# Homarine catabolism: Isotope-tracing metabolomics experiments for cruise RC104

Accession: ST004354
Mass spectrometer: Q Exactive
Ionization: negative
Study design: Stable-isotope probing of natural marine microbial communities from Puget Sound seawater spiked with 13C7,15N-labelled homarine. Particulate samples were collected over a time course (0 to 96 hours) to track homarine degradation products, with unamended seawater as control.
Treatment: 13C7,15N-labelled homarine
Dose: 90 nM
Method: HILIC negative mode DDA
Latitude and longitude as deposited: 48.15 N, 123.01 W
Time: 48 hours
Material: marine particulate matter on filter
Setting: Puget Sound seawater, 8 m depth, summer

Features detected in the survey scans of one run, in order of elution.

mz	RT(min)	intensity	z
61.0119	8.98	3.3e4	-
80.9039	8.98	2.7e4	-
453.8706	8.98	2.0e4	-
61.0360	9.00	8.9e4	-
141.0002	9.00	8.1e4	-
178.8432	9.00	4.3e4	-
74.0234	9.00	2.8e4	-
205.9001	9.02	1.0e5	-
371.6085	9.02	4.7e4	-
307.6770	9.02	4.6e4	-
123.6700	9.02	2.2e4	-
123.6474	9.02	1.6e4	-
203.9021	9.04	6.2e4	-
101.0595	9.04	5.7e4	-
258.8131	9.04	5.0e4	-
90.9322	9.04	2.6e4	-
328.7820	9.04	2.5e4	-
130.0398	9.06	9.6e4	-
379.6003	9.06	4.0e4	-
268.7318	9.06	3.6e4	-
260.8109	9.06	3.5e4	-
123.6929	9.06	2.9e4	-
345.8778	9.06	2.3e4	-
158.8440	9.08	7.8e4	-
233.9315	9.08	7.4e4	-
61.0363	9.08	6.5e4	-
231.9336	9.08	4.7e4	-
212.1319	9.08	4.2e4	-
78.9305	9.08	3.7e4	-
80.9273	9.08	2.3e4	-
306.6778	9.10	1.1e5	-
300.6843	9.10	5.5e4	-
81.1038	9.10	4.2e4	-
235.9296	9.10	4.2e4	-
78.7367	9.10	3.5e4	-
198.8242	9.10	3.5e4	-
79.0989	9.10	2.8e4	-
322.7264	9.10	2.6e4	-
247.8054	9.10	2.2e4	-
68.0129	9.12	7.7e4	-
65.9972	9.12	6.3e4	-
147.0665	9.12	5.9e4	-
138.0661	9.12	4.9e4	-
61.9980	9.12	4.4e4	-
146.0712	9.12	4.3e4	-
97.0394	9.12	3.9e4	-
90.0084	9.12	3.4e4	-
111.0186	9.12	3.3e4	-
206.1623	9.12	2.4e4	-
299.6848	9.14	9.9e4	-
99.0186	9.14	5.5e4	-
180.8412	9.14	4.3e4	-
144.9743	9.14	4.2e4	-
457.8664	9.16	1.0e5	-
151.0251	9.16	3.5e4	-
167.0567	9.16	2.6e4	-
154.0863	9.16	2.3e4	-
212.8762	9.16	2.2e4	-
158.9553	9.16	1.8e4	-
391.6662	9.19	1.0e5	-
459.8644	9.19	8.4e4	-
116.0704	9.19	6.7e4	-
61.0173	9.19	6.2e4	-
171.8468	9.19	2.5e4	-
78.7368	9.19	2.1e4	-
220.8932	9.21	4.0e4	-
387.6704	9.21	3.9e4	-
129.0909	9.21	2.1e4	-
455.8685	9.23	7.3e4	-
332.8824	9.23	3.5e4	-
461.8621	9.23	2.4e4	-
211.2767	9.23	2.0e4	-
200.8222	9.25	6.5e4	-
358.8730	9.25	5.5e4	-
472.8594	9.25	3.7e4	-
216.8974	9.25	3.7e4	-
63.9912	9.25	1.8e4	-
130.0399	9.27	1.2e5	-
61.0168	9.27	1.1e5	-
133.0508	9.27	1.1e5	-
123.0551	9.27	1.1e5	-
122.0347	9.27	9.9e4	-
159.0666	9.27	9.8e4	-
118.0398	9.27	9.6e4	-
163.0615	9.27	9.0e4	-
111.0551	9.27	7.9e4	-
138.0661	9.27	7.7e4	-
175.0616	9.27	7.2e4	-
124.0504	9.27	6.9e4	-
95.0237	9.27	6.8e4	-
108.0190	9.27	5.4e4	-
96.9104	9.27	5.3e4	-
96.0554	9.27	4.6e4	-
66.0084	9.27	4.3e4	-
63.9994	9.27	3.8e4	-
108.0554	9.27	3.5e4	-
134.0712	9.27	3.4e4	-
115.0388	9.27	2.1e4	-
135.0664	9.27	1.8e4	-
138.9062	9.29	5.1e4	-
